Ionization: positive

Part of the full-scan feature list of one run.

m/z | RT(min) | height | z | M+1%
706.705 | 17.78 | 5.2e1 | - | -
742.689 | 17.78 | 2.6e1 | - | -
713.667 | 17.78 | 2.4e1 | - | -
105.955 | 17.78 | 4.3e1 | - | -
421.325 | 17.78 | 3.5e1 | - | -
484.475 | 17.78 | 3.3e1 | - | -
115.084 | 17.79 | 6.1e1 | - | -
663.450 | 17.79 | 3.6e1 | - | -
727.648 | 17.79 | 2.4e1 | - | -
484.819 | 17.80 | 3.0e1 | - | -
416.786 | 17.83 | 4.9e1 | - | -
271.889 | 17.83 | 6.1e1 | - | -
159.965 | 17.84 | 5.9e1 | - | -
124.955 | 17.84 | 3.3e1 | - | -
475.712 | 17.84 | 2.7e1 | - | -
239.886 | 17.86 | 6.0e1 | - | -
156.967 | 17.86 | 5.5e1 | - | -
358.803 | 17.86 | 4.7e1 | - | -
328.894 | 17.86 | 3.1e1 | - | -
434.714 | 17.86 | 2.8e1 | - | -
254.911 | 17.87 | 5.6e1 | - | -
425.764 | 17.88 | 4.6e1 | - | -
294.863 | 17.88 | 3.6e1 | - | -
286.878 | 17.88 | 3.1e1 | - | -
133.927 | 17.88 | 5.3e1 | - | -
174.958 | 17.89 | 3.0e1 | - | -
229.869 | 17.89 | 1.5e1 | - | -
391.786 | 17.90 | 2.7e1 | - | -
145.931 | 17.91 | 6.2e1 | - | -
126.963 | 17.91 | 3.9e1 | - | -
512.809 | 17.91 | 3.6e1 | - | -
184.985 | 17.91 | 3.2e1 | - | -
417.801 | 17.91 | 1.0e1 | - | -
408.778 | 17.92 | 5.1e1 | - | -
262.858 | 17.92 | 3.5e1 | - | -
256.886 | 17.92 | 3.0e1 | - | -
100.006 | 17.92 | 1.3e1 | - | -
246.862 | 17.93 | 5.7e1 | - | -
110.518 | 17.93 | 3.7e1 | - | -
117.935 | 17.94 | 3.1e1 | - | -
146.976 | 17.94 | 2.7e1 | - | -
406.779 | 17.94 | 1.7e1 | - | -
140.959 | 17.94 | 3.3e1 | - | -
307.848 | 17.94 | 1.9e1 | - | -
187.960 | 17.94 | 1.8e1 | - | -
206.427 | 17.94 | 1.6e1 | - | -
488.720 | 17.94 | 9.1e0 | - | -
171.991 | 17.95 | 6.7e1 | - | -
146.973 | 17.95 | 3.4e1 | - | -
615.626 | 17.95 | 1.2e1 | - | -
111.519 | 17.95 | 1.1e1 | - | -
148.470 | 17.96 | 1.8e1 | - | -
103.958 | 17.96 | 1.6e1 | - | -
585.690 | 17.96 | 1.3e1 | - | -
147.966 | 17.97 | 6.5e1 | - | -
386.824 | 17.97 | 5.3e1 | - | -
249.389 | 17.97 | 2.6e1 | - | -
133.971 | 17.97 | 2.6e1 | - | -
547.743 | 17.97 | 2.0e1 | - | -
276.888 | 17.97 | 1.7e1 | - | -
127.961 | 17.97 | 1.4e1 | - | -
579.649 | 17.97 | 1.2e1 | - | -
455.758 | 17.98 | 3.0e1 | - | -
172.961 | 17.98 | 2.4e1 | - | -
225.891 | 17.98 | 1.6e1 | - | -
410.777 | 17.99 | 3.1e1 | - | -
270.885 | 17.99 | 1.9e1 | - | -
301.839 | 17.99 | 1.6e1 | - | -
173.953 | 17.99 | 1.3e1 | - | -
127.451 | 17.99 | 1.1e1 | - | -
322.337 | 17.99 | 1.0e1 | - | -
442.283 | 17.99 | 8.9e0 | - | -
344.831 | 17.99 | 8.1e0 | - | -
249.382 | 17.99 | 2.5e1 | - | -
117.930 | 17.99 | 2.0e1 | - | -
249.887 | 17.99 | 1.2e1 | - | -
642.599 | 17.99 | 9.1e0 | - | -
185.959 | 18.00 | 4.9e1 | - | -
236.946 | 18.00 | 3.1e1 | - | -
131.968 | 18.00 | 2.4e1 | - | -
136.458 | 18.00 | 1.6e1 | - | -
539.715 | 18.00 | 1.4e1 | - | -
185.915 | 18.01 | 2.2e1 | - | -
332.867 | 18.01 | 1.8e1 | - | -
138.969 | 18.01 | 1.2e1 | - | -
139.965 | 18.02 | 6.3e1 | - | -
287.882 | 18.02 | 5.0e1 | - | -
223.904 | 18.02 | 3.0e1 | - | -
350.861 | 18.02 | 2.7e1 | - | -
134.473 | 18.02 | 2.2e1 | - | -
131.928 | 18.02 | 1.3e1 | - | -
122.963 | 18.02 | 1.2e1 | - | -
305.866 | 18.03 | 5.0e1 | - | -
149.951 | 18.03 | 3.3e1 | - | -
607.657 | 18.03 | 2.0e1 | - | -
654.639 | 18.03 | 1.9e1 | - | -
109.019 | 18.03 | 1.4e1 | - | -
232.945 | 18.03 | 9.1e0 | - | -
401.782 | 18.03 | 8.1e0 | - | -
165.445 | 18.04 | 5.2e1 | - | -
